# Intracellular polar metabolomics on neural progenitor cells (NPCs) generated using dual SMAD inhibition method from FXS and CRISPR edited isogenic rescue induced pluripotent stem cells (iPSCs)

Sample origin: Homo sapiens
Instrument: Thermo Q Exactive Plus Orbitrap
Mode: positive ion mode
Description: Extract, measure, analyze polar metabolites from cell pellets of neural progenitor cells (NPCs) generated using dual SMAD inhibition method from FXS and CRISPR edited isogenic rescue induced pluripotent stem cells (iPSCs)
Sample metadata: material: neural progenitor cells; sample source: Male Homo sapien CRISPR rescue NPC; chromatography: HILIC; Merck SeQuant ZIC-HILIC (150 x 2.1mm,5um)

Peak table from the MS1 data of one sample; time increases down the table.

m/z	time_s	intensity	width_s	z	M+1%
142.948	882	5.5e4	17	-	-
83.086	882	4.8e4	27	-	-
207.113	882	4.2e4	26	-	-
91.054	884	8.9e4	19	-	-
194.093	884	5.8e4	56	-	-
148.108	884	5.1e4	13	-	-
192.102	884	4.6e4	33	-	-
109.101	884	4.5e4	20	-	-
239.160	884	4.3e4	7	-	-
95.086	884	3.8e4	7	-	-
105.106	885	7.0e4	7	-	-
270.096	885	5.0e4	10	-	-
177.095	885	4.9e4	32	-	-
137.107	885	4.3e4	7	-	-
119.085	886	1.1e5	7	-	-
148.087	886	5.3e4	50	-	-
71.069	886	4.4e4	10	-	-
141.051	888	4.3e5	110	-	-
121.076	888	5.9e4	53	-	-
163.144	888	5.2e4	36	-	-
180.044	888	4.9e4	40	-	-
142.134	888	4.8e4	16	-	-
101.060	888	4.7e4	32	-	-
233.914	888	4.5e4	12	-	-
127.032	888	4.4e4	16	-	-
180.138	888	4.3e4	22	-	-
150.112	889	5.9e4	45	-	-
109.029	889	5.2e4	16	-	-
120.091	889	5.0e4	50	-	-
182.129	889	5.0e4	19	-	-
236.112	889	4.2e4	12	-	-
269.211	891	6.7e4	36	-	-
324.217	891	5.6e4	19	-	-
148.060	891	5.4e4	25	-	-
81.034	891	4.6e4	7	-	-
105.045	891	4.6e4	12	-	-
186.112	891	4.5e4	14	-	-
178.134	891	4.2e4	39	-	-
103.123	891	3.6e4	13	-	-
70.066	892	4.8e5	17	-	-
272.185	892	5.3e4	42	-	-
111.092	894	6.4e5	50	-	-
195.076	894	5.4e4	17	-	-
259.128	894	4.6e4	19	-	-
145.062	894	3.9e4	19	-	-
119.086	895	1.2e5	27	-	-
91.055	895	1.1e5	16	-	-
135.092	895	5.8e4	13	-	-
254.102	895	5.5e4	35	-	-
219.134	895	5.2e4	12	-	-
250.118	895	4.8e4	53	-	-
205.086	895	4.7e4	30	-	-
172.112	895	4.5e4	20	-	-
259.950	897	7.0e4	26	-	-
268.076	897	6.0e4	27	-	-
95.086	897	4.7e4	33	-	-
169.133	897	4.6e4	16	-	-
218.081	897	4.5e4	23	-	-
128.090	897	4.1e4	20	-	-
241.118	898	6.0e4	65	-	-
110.073	898	5.9e4	100	-	-
222.076	898	5.3e4	25	-	-
257.967	898	4.4e4	20	-	-
268.244	898	3.4e4	14	-	-
235.913	899	6.3e4	40	-	-
183.076	899	6.0e4	42	-	-
238.118	899	4.6e4	14	-	-
137.107	899	4.5e4	9	-	-
239.106	901	9.9e4	13	-	-
287.123	901	6.5e4	50	-	-
111.064	901	4.8e4	32	-	-
88.073	902	9.0e4	84	-	-
149.013	902	8.1e4	69	-	-
81.034	902	5.0e4	27	-	-
189.160	902	4.7e4	17	-	-
335.944	902	4.2e4	10	-	-
165.070	902	4.0e4	17	-	-
136.067	904	7.3e4	14	-	-
198.124	904	4.6e4	26	-	-
271.111	904	4.5e4	12	-	-
279.101	904	3.9e4	22	-	-
233.914	905	6.7e4	17	-	-
194.093	905	5.7e4	17	-	-
194.081	905	5.5e4	17	-	-
156.077	905	5.0e4	10	-	-
180.138	905	4.9e4	22	-	-
164.107	905	4.6e4	17	-	-
158.117	905	4.3e4	13	-	-
167.154	905	4.3e4	10	-	-
270.097	905	4.2e4	23	-	-
123.051	907	7.2e4	199	-	-
282.119	907	6.1e4	46	-	-
72.045	907	5.7e4	22	-	-
118.090	907	5.6e4	9	-	-
437.924	907	4.1e4	14	-	-
105.106	908	5.9e4	36	-	-
383.217	908	5.5e4	42	-	-
105.074	908	4.8e4	66	-	-
125.060	908	3.6e4	10	-	-
136.056	909	8.0e4	56	-	-
196.097	909	6.7e4	45	-	-
215.158	909	4.4e4	22	-	-
126.103	911	2.8e5	63	-	-
206.025	911	1.5e5	16	-	-
109.101	911	4.9e4	23	-	-
360.149	911	4.8e4	19	-	-
212.084	911	4.8e4	36	-	-
190.086	911	3.9e4	13	-	-
275.123	911	3.6e4	13	-	-
230.140	912	5.7e4	61	-	-
133.101	912	5.7e4	30	-	-
123.060	912	5.3e4	13	-	-
334.961	912	4.2e4	14	-	-
127.087	914	5.8e5	52	-	-
214.099	914	6.3e4	61	-	-
223.154	914	5.8e4	50	-	-
141.121	914	5.3e4	51	-	-
239.160	914	4.6e4	22	-	-
287.123	914	4.6e4	14	-	-
219.134	914	4.1e4	13	-	-
207.112	915	4.3e4	10	-	-
178.035	915	4.0e4	20	-	-
145.985	917	9.3e4	91	-	-
136.097	917	5.8e4	26	-	-
87.044	917	5.6e4	14	-	-
101.116	917	4.5e4	19	-	-
123.060	918	6.2e4	13	-	-
224.092	918	5.8e4	22	-	-
193.122	918	5.4e4	16	-	-
192.138	918	5.0e4	30	-	-
113.035	918	4.7e4	19	-	-
135.092	918	3.8e4	19	-	-
175.108	920	5.1e4	38	-	-
137.107	920	5.1e4	19	-	-
259.950	920	4.7e4	10	-	-
84.012	920	4.4e4	12	-	-
268.127	921	8.1e4	95	-	-
105.106	921	7.4e4	23	-	-
162.112	921	7.4e4	10	-	-
122.097	921	3.2e4	9	-	-
194.129	922	5.4e4	17	-	-
164.057	922	5.3e4	27	-	-
101.060	922	4.6e4	19	-	-
253.118	922	3.9e4	35	-	-
132.089	924	5.5e4	43	-	-
88.079	925	8.5e4	30	-	-
148.060	925	5.4e4	29	-	-
225.123	925	5.1e4	35	-	-
71.069	925	4.8e4	16	-	-
214.107	925	4.7e4	14	-	-
126.066	925	4.4e4	68	-	-
218.081	925	4.3e4	19	-	-
235.107	925	4.1e4	14	-	-
149.096	925	3.4e4	13	-	-
203.081	927	5.2e4	13	-	-
147.084	928	5.8e4	38	-	-
184.108	928	5.3e4	51	-	-
111.064	928	5.1e4	19	-	-
255.155	928	5.0e4	17	-	-
83.086	928	4.6e4	17	-	-
198.112	928	4.2e4	19	-	-
154.097	928	4.1e4	10	-	-
114.105	928	3.5e4	29	-	-
115.050	930	4.0e4	17	-	-
148.108	931	6.1e4	32	-	-
140.997	931	4.7e4	10	-	-
201.972	933	4.5e4	7	-	-
268.244	933	3.8e4	10	-	-
186.112	934	5.4e4	35	-	-
268.080	935	5.6e4	9	-	-
188.139	935	4.0e4	16	-	-
206.102	937	6.3e4	32	-	-
103.087	937	5.6e4	33	-	-
176.070	937	4.8e4	9	-	-
346.982	937	4.3e4	19	-	-
210.076	937	4.0e4	19	-	-
146.137	938	5.3e4	23	-	-
383.217	938	4.6e4	10	-	-
165.113	938	4.5e4	17	-	-
189.160	940	5.4e4	33	-	-
165.070	940	5.4e4	25	-	-
167.093	940	4.4e4	25	-	-
145.063	940	4.2e4	13	-	-
154.097	940	4.1e4	10	-	-
205.086	940	4.1e4	20	-	-
89.055	941	5.3e4	59	-	-
298.197	941	4.7e4	6	-	-
219.134	941	4.6e4	19	-	-
91.054	943	1.1e5	19	-	-
335.944	943	5.0e4	12	-	-
180.044	943	4.1e4	25	-	-
70.066	946	4.8e5	52	-	-
212.084	946	5.0e4	25	-	-
236.112	946	4.2e4	10	-	-
153.091	946	4.0e4	20	-	-
157.061	946	3.4e4	10	-	-
160.116	947	4.6e4	13	-	-
214.107	947	3.6e4	9	-	-
230.150	950	5.8e4	104	-	-
268.244	950	3.6e4	14	-	-
